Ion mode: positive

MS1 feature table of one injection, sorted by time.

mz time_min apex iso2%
710.648 17.23 4.2e1 -
728.693 17.23 4.2e1 -
265.958 17.23 8.2e1 -
522.489 17.23 7.8e1 -
678.665 17.23 7.3e1 -
422.328 17.23 7.2e1 -
565.532 17.23 6.7e1 -
673.626 17.23 5.2e1 -
537.497 17.23 4.9e1 -
496.467 17.23 4.6e1 -
906.799 17.23 3.6e1 -
530.836 17.23 2.4e1 -
462.840 17.23 1.7e1 -
619.584 17.24 7.1e1 -
633.597 17.24 7.1e1 -
661.633 17.24 6.0e1 -
675.649 17.24 5.1e1 -
838.834 17.24 3.6e1 -
509.472 17.24 3.3e1 -
481.427 17.24 1.9e1 -
731.481 17.25 4.9e1 -
766.509 17.25 4.2e1 -
573.504 17.25 3.7e1 -
752.716 17.25 3.0e1 -
500.508 17.25 2.8e1 -
493.440 17.25 1.6e1 -
371.255 17.25 1.6e1 -
652.649 17.26 7.9e1 -
628.560 17.26 7.3e1 -
575.396 17.26 3.8e1 -
129.987 17.26 3.6e1 -
524.505 17.27 8.2e1 -
607.582 17.27 7.3e1 -
777.514 17.27 4.8e1 -
732.731 17.27 3.7e1 -
689.652 17.27 3.4e1 -
722.497 17.27 3.3e1 -
701.398 17.28 6.4e1 -
637.635 17.28 5.9e1 -
1348.858 17.28 5.5e1 -
443.322 17.28 5.0e1 -
547.476 17.28 4.5e1 -
570.579 17.28 4.2e1 -
708.737 17.28 2.9e1 -
736.531 17.28 8.2e1 -
498.889 17.28 7.0e1 -
510.482 17.28 5.7e1 -
535.478 17.28 4.2e1 -
724.667 17.28 3.3e1 -
484.480 17.28 3.2e1 -
778.537 17.28 3.2e1 -
819.519 17.28 2.6e1 -
605.890 17.28 2.5e1 -
820.501 17.28 1.5e1 -
623.599 17.29 8.1e1 -
702.661 17.29 7.1e1 -
702.849 17.29 6.2e1 -
567.548 17.29 6.1e1 -
532.458 17.29 5.5e1 -
600.536 17.29 5.3e1 -
541.534 17.29 3.8e1 -
355.270 17.29 3.0e1 -
699.657 17.29 2.8e1 -
186.145 17.29 1.8e1 -
407.324 17.29 1.7e1 -
658.612 17.30 7.8e1 -
643.579 17.30 5.2e1 -
598.604 17.30 3.8e1 -
581.561 17.31 8.0e1 -
487.347 17.31 5.2e1 -
702.859 17.31 4.9e1 -
688.428 17.31 2.8e1 -
729.671 17.31 2.7e1 -
414.269 17.31 1.9e1 -
143.065 17.31 1.8e1 -
577.540 17.32 7.7e1 -
674.638 17.32 7.5e1 -
687.644 17.32 5.8e1 -
549.499 17.32 5.3e1 -
537.508 17.32 5.0e1 -
679.669 17.32 4.4e1 -
697.638 17.32 3.5e1 -
1074.718 17.32 2.3e1 -
566.875 17.33 7.6e1 -
690.667 17.33 7.0e1 -
691.660 17.33 5.5e1 -
558.483 17.33 4.2e1 -
547.487 17.33 3.8e1 -
573.490 17.33 3.6e1 -
742.696 17.33 3.0e1 -
532.352 17.33 2.9e1 -
326.876 17.33 2.5e1 -
681.458 17.33 2.5e1 -
757.727 17.33 2.1e1 -
719.853 17.33 1.7e1 -
479.429 17.33 1.6e1 -
553.539 17.34 6.8e1 -
698.630 17.34 4.6e1 -
506.466 17.34 3.9e1 -
585.583 17.34 3.4e1 -
